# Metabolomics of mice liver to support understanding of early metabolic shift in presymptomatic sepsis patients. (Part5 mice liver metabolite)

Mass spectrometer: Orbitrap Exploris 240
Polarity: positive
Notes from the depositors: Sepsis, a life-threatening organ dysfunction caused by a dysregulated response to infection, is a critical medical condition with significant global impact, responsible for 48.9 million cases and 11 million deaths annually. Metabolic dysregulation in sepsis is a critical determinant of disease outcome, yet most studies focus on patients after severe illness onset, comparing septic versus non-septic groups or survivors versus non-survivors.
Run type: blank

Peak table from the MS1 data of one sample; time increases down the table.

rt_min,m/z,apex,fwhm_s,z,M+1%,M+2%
7.16,81.070,1.9e5,12,-,-,-
7.16,208.131,1.2e5,3,-,-,-
7.16,128.071,9.7e4,80,-,-,-
7.16,123.092,8.7e4,43,-,-,-
7.16,131.961,8.7e4,29,-,-,-
7.16,240.158,8.5e4,3,-,-,-
7.16,246.170,7.6e4,3,-,-,-
7.16,283.263,7.3e4,347,-,-,-
7.16,329.005,7.1e4,11,-,-,-
7.17,107.085,3.7e5,8,-,-,-
7.17,186.149,2.4e5,4,-,-,-
7.17,168.138,2.0e5,5,-,-,-
7.17,191.104,1.9e5,5,-,-,-
7.17,97.065,1.5e5,29,-,-,-
7.17,111.117,8.1e4,9,-,-,-
7.17,86.096,7.3e4,72,-,-,-
7.18,163.075,2.0e5,5,-,-,-
7.19,236.072,9.0e4,74,-,-,-
7.19,288.922,7.3e4,22,-,-,-
7.20,228.150,4.2e5,2,-,-,-
7.20,799.629,2.2e5,3,-,-,-
7.20,85.065,1.0e5,43,-,-,-
7.21,434.275,3.0e5,3,-,-,-
7.21,207.099,1.5e5,5,-,-,-
7.21,175.133,1.3e5,4,-,-,-
7.21,130.963,1.1e5,108,-,-,-
7.21,233.175,8.1e4,3,-,-,-
7.23,665.420,3.3e5,3,-,-,-
7.23,262.218,3.1e5,3,-,-,-
7.23,117.091,2.6e5,7,-,-,-
7.23,207.159,2.2e5,7,-,-,-
7.23,197.117,1.4e5,15,-,-,-
7.23,121.101,1.3e5,11,-,-,-
7.23,278.888,9.6e4,90,-,-,-
7.24,235.154,1.8e5,3,-,-,-
7.24,226.951,1.3e5,14,-,-,-
7.24,141.102,1.3e5,45,-,-,-
7.24,118.979,1.3e5,69,-,-,-
7.25,101.060,4.0e5,6,-,-,-
7.25,828.148,3.6e5,3,-,-,-
7.25,827.980,2.4e5,3,-,-,-
7.25,709.983,2.3e5,3,-,-,-
7.25,236.907,1.8e5,38,-,-,-
7.25,245.100,1.5e5,80,-,-,-
7.25,225.148,1.4e5,5,-,-,-
7.26,198.185,4.2e5,3,-,-,-
7.26,181.122,1.8e5,15,-,-,-
7.27,193.122,2.4e5,3,-,-,-
7.27,111.092,2.2e5,50,-,-,-
7.27,287.222,1.3e5,12,-,-,-
7.28,93.070,3.6e5,3,-,-,-
7.28,142.123,3.0e5,3,-,-,-
7.28,183.138,1.8e5,3,-,-,-
7.28,168.138,1.4e5,3,-,-,-
7.28,72.081,1.4e5,45,-,-,-
7.29,123.117,3.4e5,11,-,-,-
7.29,87.080,1.8e5,27,-,-,-
7.29,322.915,1.6e5,34,-,-,-
7.30,320.170,2.3e5,3,-,-,-
7.30,200.107,1.9e5,3,-,-,-
7.31,195.138,3.4e5,6,-,-,-
7.31,213.149,2.6e5,5,-,-,-
7.33,173.117,4.1e5,5,-,-,-
7.33,109.101,4.0e5,7,-,-,-
7.33,154.123,3.2e5,3,-,-,-
7.33,104.963,2.2e5,180,-,-,-
7.37,163.977,2.5e5,160,-,-,-
7.40,745.788,4.2e5,5,-,-,-
7.44,857.229,3.6e5,5,-,-,-
7.46,826.867,4.1e5,6,-,-,-
7.47,857.416,3.4e5,4,-,-,-
7.48,839.474,3.6e5,4,-,-,-
7.50,167.107,4.1e5,16,-,-,-
7.55,226.952,2.2e5,11,-,-,-
7.58,151.112,4.1e5,5,-,-,-
7.59,179.143,2.9e5,4,-,-,-
7.60,215.164,2.0e5,3,-,-,-
7.63,238.178,4.1e5,3,-,-,-
7.63,225.110,3.5e5,5,-,-,-
7.64,213.149,2.3e5,8,-,-,-
7.65,264.873,2.1e5,10,-,-,-
7.67,187.133,4.1e5,3,-,-,-
7.67,201.149,2.9e5,7,-,-,-
7.68,311.183,2.3e5,4,-,-,-
7.69,123.117,2.6e5,23,-,-,-
7.69,536.406,2.6e5,3,-,-,-
7.69,118.979,1.6e5,4,-,-,-
7.70,239.164,1.9e5,6,-,-,-
7.72,198.185,3.2e5,3,-,-,-
7.72,183.138,2.7e5,3,-,-,-
7.75,199.180,4.1e5,5,-,-,-
7.76,169.122,3.7e5,18,-,-,-
7.76,115.075,3.2e5,5,-,-,-
7.76,137.096,2.7e5,7,-,-,-
7.76,135.117,2.7e5,3,-,-,-
7.76,121.101,2.3e5,7,-,-,-
7.77,97.101,3.8e5,3,-,-,-
7.77,203.086,3.5e5,42,-,-,-
7.77,151.148,2.8e5,4,-,-,-
7.78,658.288,3.0e5,3,-,-,-
